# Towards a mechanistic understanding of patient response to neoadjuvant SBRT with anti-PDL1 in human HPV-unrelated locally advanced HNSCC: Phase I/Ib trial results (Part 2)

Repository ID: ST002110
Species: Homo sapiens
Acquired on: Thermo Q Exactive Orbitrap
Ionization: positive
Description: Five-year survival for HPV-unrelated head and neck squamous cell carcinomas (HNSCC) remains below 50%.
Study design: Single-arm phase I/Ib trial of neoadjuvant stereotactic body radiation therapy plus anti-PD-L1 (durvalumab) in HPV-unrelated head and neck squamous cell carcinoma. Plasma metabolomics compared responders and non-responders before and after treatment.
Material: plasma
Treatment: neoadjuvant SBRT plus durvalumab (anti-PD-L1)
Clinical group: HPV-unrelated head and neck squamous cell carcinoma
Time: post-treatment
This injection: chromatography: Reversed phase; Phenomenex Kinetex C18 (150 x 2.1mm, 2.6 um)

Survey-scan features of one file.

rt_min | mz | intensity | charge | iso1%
1.74 | 505.906 | 5.7e5 | - | -
1.74 | 244.011 | 5.6e5 | - | -
1.74 | 111.044 | 5.2e5 | - | -
1.74 | 242.011 | 4.5e5 | - | -
1.75 | 82.065 | 2.1e6 | 1 | 6
1.75 | 227.175 | 1.0e6 | - | -
1.75 | 253.164 | 8.1e5 | - | -
1.75 | 388.254 | 7.9e5 | - | -
1.75 | 313.085 | 7.2e5 | - | -
1.75 | 246.170 | 6.7e5 | - | -
1.75 | 79.042 | 6.2e5 | - | -
1.75 | 769.434 | 6.1e5 | - | -
1.76 | 769.234 | 5.6e5 | - | -
1.76 | 769.366 | 5.2e5 | - | -
1.77 | 84.081 | 4.6e7 | 1 | 6
1.77 | 265.118 | 3.8e6 | 1 | 14
1.77 | 304.212 | 5.0e5 | - | -
1.78 | 129.102 | 6.2e5 | - | -
1.78 | 243.134 | 5.9e5 | - | -
1.78 | 187.096 | 1.1e8 | 1 | 9
1.78 | 129.055 | 2.9e6 | - | -
1.78 | 101.060 | 2.4e6 | - | -
1.78 | 111.044 | 2.1e6 | - | -
1.78 | 83.049 | 6.2e5 | - | -
1.78 | 851.811 | 5.4e5 | - | -
1.78 | 803.251 | 4.5e5 | - | -
1.79 | 227.089 | 1.7e7 | 1 | 9
1.79 | 205.107 | 1.5e7 | 1 | 10
1.79 | 222.133 | 2.0e6 | - | -
1.79 | 139.075 | 1.8e6 | - | -
1.79 | 147.065 | 1.1e6 | - | -
1.79 | 302.053 | 9.3e5 | - | -
1.79 | 465.126 | 8.3e5 | - | -
1.79 | 303.051 | 6.6e5 | - | -
1.79 | 431.188 | 6.5e5 | - | -
1.79 | 466.124 | 5.9e5 | - | -
1.79 | 759.806 | 5.2e5 | - | -
1.79 | 484.092 | 5.0e5 | - | -
1.79 | 169.086 | 4.6e5 | - | -
1.79 | 463.125 | 4.4e5 | - | -
1.79 | 286.201 | 4.4e6 | 1 | 16
1.79 | 498.107 | 2.7e6 | 1 | 25
1.79 | 432.201 | 2.3e6 | 1 | 24
1.79 | 218.211 | 1.2e6 | - | -
1.79 | 135.084 | 8.3e5 | - | -
1.79 | 440.155 | 5.6e5 | - | -
1.81 | 114.091 | 4.5e7 | 1 | 7
1.81 | 310.201 | 4.0e6 | 1 | 17
1.81 | 332.243 | 5.4e5 | - | -
1.82 | 167.085 | 4.0e6 | 1 | 12
1.82 | 155.118 | 6.8e5 | - | -
1.82 | 256.169 | 2.9e6 | 1 | 15
1.82 | 288.216 | 2.2e6 | 1 | 14
1.82 | 272.164 | 2.1e6 | - | -
1.83 | 245.138 | 6.4e6 | 1 | 11
1.83 | 111.519 | 4.9e6 | 1 | 5
1.83 | 285.130 | 4.7e6 | 1 | 11
1.83 | 308.206 | 2.9e6 | 1 | 16
1.83 | 112.018 | 2.8e6 | - | -
1.83 | 157.988 | 1.8e6 | - | -
1.83 | 185.983 | 1.2e6 | - | -
1.83 | 118.086 | 1.1e6 | - | -
1.83 | 131.533 | 1.1e6 | - | -
1.83 | 398.326 | 1.0e6 | 1 | 25
1.83 | 273.169 | 9.4e5 | - | -
1.83 | 184.985 | 9.0e5 | - | -
1.83 | 280.175 | 8.4e5 | - | -
1.83 | 140.986 | 8.0e5 | - | -
1.83 | 109.522 | 5.5e5 | - | -
1.83 | 312.216 | 5.0e5 | - | -
1.83 | 223.988 | 4.9e5 | - | -
1.83 | 271.165 | 4.7e5 | - | -
1.83 | 111.020 | 7.7e6 | 1 | 5
1.83 | 139.988 | 3.0e6 | 1 | 3
1.83 | 110.020 | 3.0e6 | - | -
1.83 | 263.148 | 2.8e6 | 1 | 13
1.83 | 154.990 | 2.3e6 | 1 | 4
1.83 | 199.015 | 1.1e6 | - | -
1.83 | 181.014 | 9.7e5 | - | -
1.83 | 158.986 | 8.9e5 | - | -
1.83 | 182.985 | 8.8e5 | - | -
1.83 | 86.096 | 6.3e5 | - | -
1.83 | 216.981 | 5.3e5 | - | -
1.83 | 167.998 | 4.9e5 | - | -
1.83 | 90.507 | 4.9e5 | - | -
1.84 | 128.107 | 6.3e6 | 1 | 7
1.84 | 177.091 | 1.1e6 | 1 | 11
1.85 | 213.196 | 1.8e6 | 1 | 13
1.85 | 246.242 | 1.2e6 | - | -
1.85 | 560.306 | 4.8e5 | 1 | 34
1.85 | 314.232 | 1.8e6 | 1 | 15
1.85 | 330.084 | 1.6e6 | - | -
1.85 | 87.080 | 6.8e5 | - | -
1.85 | 332.079 | 6.1e5 | - | -
1.85 | 509.232 | 5.4e5 | - | -
1.85 | 585.270 | 5.3e5 | - | -
1.85 | 328.060 | 5.1e5 | - | -
1.85 | 328.084 | 5.0e5 | - | -
1.86 | 215.128 | 2.2e8 | 1 | 12
1.86 | 233.138 | 1.5e8 | 1 | 12
1.86 | 255.120 | 8.2e7 | 1 | 11
1.86 | 250.165 | 2.4e7 | 1 | 11
1.86 | 129.054 | 1.7e7 | 1 | 7
1.86 | 147.065 | 1.4e7 | 1 | 6
1.86 | 197.117 | 1.2e7 | 1 | 12
1.86 | 101.060 | 1.1e7 | 1 | 5
1.86 | 111.044 | 8.0e6 | 1 | 6
1.86 | 487.251 | 5.4e6 | 1 | 25
1.86 | 521.188 | 2.7e6 | - | -
1.86 | 83.049 | 2.5e6 | - | -
1.86 | 275.038 | 2.4e6 | 1 | 20
1.86 | 256.154 | 2.4e6 | 1 | 15
1.86 | 278.196 | 2.2e6 | 1 | 13
1.86 | 522.187 | 2.0e6 | 1 | 53
1.86 | 179.107 | 1.8e6 | - | -
1.86 | 519.188 | 1.4e6 | 1 | 25
1.86 | 105.091 | 1.4e6 | - | -
1.86 | 103.955 | 1.1e6 | - | -
1.86 | 239.146 | 1.1e6 | - | -
1.86 | 331.081 | 1.0e6 | - | -
1.86 | 465.269 | 9.4e5 | - | -
1.86 | 271.094 | 9.4e5 | - | -
1.86 | 69.070 | 8.6e5 | - | -
1.86 | 151.112 | 6.2e5 | - | -
1.86 | 142.086 | 5.5e5 | - | -
1.86 | 378.212 | 1.0e6 | 1 | 14
1.86 | 306.081 | 7.0e5 | - | -
1.86 | 327.216 | 5.4e5 | 1 | 24
1.86 | 308.078 | 4.8e5 | - | -
1.87 | 350.181 | 1.5e7 | 1 | 16
1.87 | 187.096 | 1.2e7 | 1 | 9
1.87 | 355.136 | 5.4e6 | 1 | 16
1.87 | 333.154 | 3.7e6 | 1 | 16
1.87 | 524.371 | 5.0e5 | 1 | 31
1.87 | 316.248 | 4.4e6 | 1 | 21
1.87 | 153.091 | 9.1e5 | 1 | 10
1.87 | 328.248 | 4.8e5 | 1 | 20
1.88 | 253.119 | 1.4e7 | 1 | 10
1.88 | 167.047 | 2.9e6 | 1 | 4
1.88 | 518.321 | 1.8e6 | 1 | 26
1.88 | 298.177 | 1.4e6 | 1 | 14
1.88 | 275.101 | 1.2e6 | - | -
1.88 | 98.984 | 6.7e5 | - | -
1.88 | 140.011 | 5.9e5 | - | -
1.88 | 208.073 | 4.6e5 | - | -
1.88 | 499.348 | 4.4e5 | - | -
1.88 | 84.057 | 7.9e5 | - | -
1.88 | 296.146 | 4.7e5 | 2 | 32
1.89 | 424.159 | 1.1e6 | 1 | 20
1.89 | 105.953 | 1.1e6 | - | -
1.89 | 114.073 | 6.5e5 | - | -
1.89 | 229.143 | 8.4e5 | 1 | 16
1.89 | 297.146 | 6.0e5 | - | -
1.89 | 389.122 | 4.9e5 | 1 | 24
1.90 | 496.339 | 7.4e7 | 1 | 27
1.90 | 273.169 | 3.8e6 | 1 | 16
1.90 | 163.133 | 8.2e5 | 1 | 10
1.90 | 297.645 | 8.1e5 | 1 | 12
1.90 | 313.162 | 6.7e5 | - | -
1.90 | 336.238 | 4.6e5 | 1 | 29
1.90 | 308.206 | 4.5e5 | - | -
1.90 | 83.060 | 1.1e8 | 1 | 5
1.90 | 408.222 | 1.4e7 | 1 | 19
1.90 | 373.185 | 7.7e6 | 1 | 19
1.90 | 413.178 | 5.8e6 | 1 | 20
1.90 | 274.273 | 5.7e6 | 1 | 16
1.90 | 241.227 | 2.3e6 | 1 | 16
1.90 | 342.264 | 2.2e6 | 1 | 20
1.90 | 436.253 | 2.2e6 | 1 | 28
1.90 | 391.196 | 1.6e6 | 1 | 21
1.90 | 703.574 | 1.4e6 | - | -
1.90 | 97.076 | 1.1e6 | - | -
1.90 | 84.057 | 9.5e5 | - | -
1.90 | 245.138 | 7.7e5 | 1 | 13
1.90 | 184.073 | 5.2e5 | - | -
1.90 | 302.214 | 4.5e5 | - | -
1.91 | 363.217 | 7.3e5 | 1 | 20
1.92 | 191.106 | 6.1e5 | 1 | 15
1.92 | 361.185 | 2.6e7 | 1 | 19
1.92 | 378.212 | 2.5e7 | 1 | 19
1.92 | 215.128 | 1.3e7 | 1 | 11
1.92 | 383.167 | 7.6e6 | 1 | 16
1.92 | 343.175 | 4.3e6 | 1 | 19
1.92 | 406.243 | 1.3e6 | 1 | 18
1.92 | 878.499 | 5.2e5 | 1 | 48
1.93 | 368.279 | 4.4e5 | 1 | 28
1.93 | 344.279 | 5.8e5 | 1 | 24
1.94 | 522.355 | 2.4e7 | 1 | 29
1.94 | 103.955 | 4.9e6 | 1 | 3
1.94 | 230.247 | 7.9e5 | 1 | 16
1.94 | 512.334 | 6.3e5 | 1 | 24
1.94 | 704.577 | 5.4e5 | - | -
1.94 | 144.982 | 1.4e8 | 1 | 4
1.94 | 758.569 | 2.7e6 | 1 | 44
1.94 | 760.584 | 1.3e6 | 1 | 43
1.94 | 784.584 | 1.1e6 | 1 | 49
1.94 | 145.979 | 1.0e6 | - | -
1.94 | 786.600 | 9.0e5 | 1 | 45
1.94 | 806.569 | 8.9e5 | 1 | 41
1.94 | 544.336 | 5.6e5 | 1 | 30
